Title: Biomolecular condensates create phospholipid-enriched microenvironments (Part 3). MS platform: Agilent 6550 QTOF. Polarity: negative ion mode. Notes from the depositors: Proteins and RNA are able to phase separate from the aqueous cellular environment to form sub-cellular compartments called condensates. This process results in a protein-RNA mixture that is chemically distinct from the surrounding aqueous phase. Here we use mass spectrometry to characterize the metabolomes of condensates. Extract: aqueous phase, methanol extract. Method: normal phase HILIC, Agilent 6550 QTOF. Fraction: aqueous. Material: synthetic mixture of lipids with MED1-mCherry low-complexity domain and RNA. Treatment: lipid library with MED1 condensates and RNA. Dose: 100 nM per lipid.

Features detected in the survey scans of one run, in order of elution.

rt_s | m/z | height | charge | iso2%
16 | 988.926 | 1.1e3 | - | -
16 | 233.030 | 1.0e3 | - | -
16 | 362.973 | 9.5e2 | - | -
16 | 794.946 | 7.1e2 | - | -
16 | 280.982 | 6.4e2 | - | -
19 | 1265.978 | 4.8e2 | - | -
20 | 244.984 | 7.7e2 | - | -
20 | 1188.911 | 5.6e2 | - | -
21 | 344.975 | 5.6e2 | - | -
21 | 594.958 | 5.5e2 | - | -
22 | 114.990 | 1.9e3 | - | -
22 | 890.946 | 7.4e2 | - | -
26 | 1027.083 | 6.7e2 | - | -
27 | 644.956 | 6.4e2 | - | -
27 | 631.989 | 5.7e2 | - | -
28 | 1026.996 | 7.7e2 | - | -
29 | 823.994 | 8.2e2 | - | -
29 | 840.947 | 6.5e2 | - | -
30 | 894.939 | 8.1e2 | - | -
30 | 1215.983 | 7.3e2 | - | -
30 | 1038.923 | 6.2e2 | - | -
31 | 1144.922 | 7.1e2 | - | -
37 | 636.088 | 3.3e4 | - | -
37 | 351.221 | 2.5e4 | - | -
37 | 449.098 | 2.2e4 | - | -
39 | 292.892 | 2.3e4 | - | -
39 | 292.946 | 2.3e4 | - | -
39 | 310.902 | 2.0e4 | - | -
45 | 68.996 | 3.1e4 | - | -
46 | 309.171 | 2.5e4 | - | -
46 | 233.925 | 2.0e4 | - | -
47 | 61.988 | 2.7e4 | - | -
47 | 170.083 | 2.3e4 | - | -
48 | 233.155 | 2.9e4 | - | -
48 | 273.072 | 2.7e4 | - | -
48 | 379.253 | 2.5e4 | - | -
48 | 187.073 | 2.0e4 | - | -
48 | 227.202 | 2.0e4 | - | -
48 | 239.129 | 2.0e4 | - | -
48 | 335.045 | 2.0e4 | - | -
49 | 155.002 | 3.8e4 | - | -
49 | 162.983 | 2.6e4 | - | -
49 | 639.093 | 1.8e4 | - | -
57 | 215.932 | 3.3e4 | - | -
59 | 198.906 | 3.6e4 | - | -
62 | 220.888 | 3.3e4 | - | -
67 | 637.360 | 3.0e4 | - | -
67 | 651.375 | 2.5e4 | - | -
69 | 417.210 | 2.2e4 | - | -
70 | 623.343 | 2.4e4 | - | -
72 | 637.092 | 2.6e4 | - | -
73 | 245.986 | 1.3e4 | - | -
74 | 417.073 | 2.8e4 | - | -
74 | 625.240 | 1.4e4 | - | -
75 | 410.162 | 2.2e4 | - | -
75 | 342.002 | 2.0e4 | - | -
75 | 328.896 | 1.4e4 | - | -
75 | 382.131 | 1.4e4 | - | -
76 | 396.146 | 3.1e4 | - | -
76 | 424.177 | 1.2e4 | - | -
76 | 212.981 | 2.0e4 | - | -
76 | 433.139 | 1.6e4 | - | -
76 | 462.966 | 9.0e3 | - | -
78 | 709.300 | 3.8e4 | 1 | -
78 | 636.277 | 3.7e4 | 1 | -
78 | 664.308 | 2.6e4 | 1 | -
78 | 737.329 | 2.0e4 | - | -
78 | 982.993 | 1.2e4 | - | -
78 | 765.366 | 1.1e4 | - | -
78 | 1223.558 | 1.0e4 | 1 | -
78 | 692.339 | 9.9e3 | - | -
78 | 962.327 | 2.9e4 | 1 | 28
78 | 608.246 | 2.9e4 | 1 | -
78 | 935.980 | 2.8e4 | - | -
78 | 1195.527 | 2.7e4 | 1 | 36
78 | 1209.543 | 1.9e4 | 1 | 41
78 | 580.216 | 1.8e4 | - | -
78 | 233.874 | 1.4e4 | - | -
78 | 757.313 | 1.3e4 | - | -
78 | 1181.512 | 1.2e4 | 1 | -
78 | 785.343 | 1.1e4 | - | -
78 | 955.996 | 1.0e4 | - | -
78 | 956.118 | 8.6e3 | - | -
78 | 928.083 | 7.9e3 | - | -
78 | 272.007 | 5.2e3 | - | -
80 | 724.974 | 2.3e4 | - | -
80 | 958.057 | 1.4e4 | - | -
80 | 729.283 | 1.1e4 | - | -
80 | 805.438 | 9.4e3 | - | -
80 | 942.099 | 8.5e3 | - | -
80 | 789.443 | 6.3e3 | - | -
80 | 345.150 | 6.1e3 | - | -
80 | 846.017 | 5.8e3 | - | -
80 | 569.151 | 4.9e3 | - | -
80 | 783.995 | 3.0e4 | - | -
80 | 597.178 | 1.7e4 | - | -
80 | 393.194 | 8.2e3 | - | -
80 | 701.255 | 7.3e3 | - | -
80 | 799.324 | 5.9e3 | - | -
81 | 195.906 | 2.7e4 | - | -
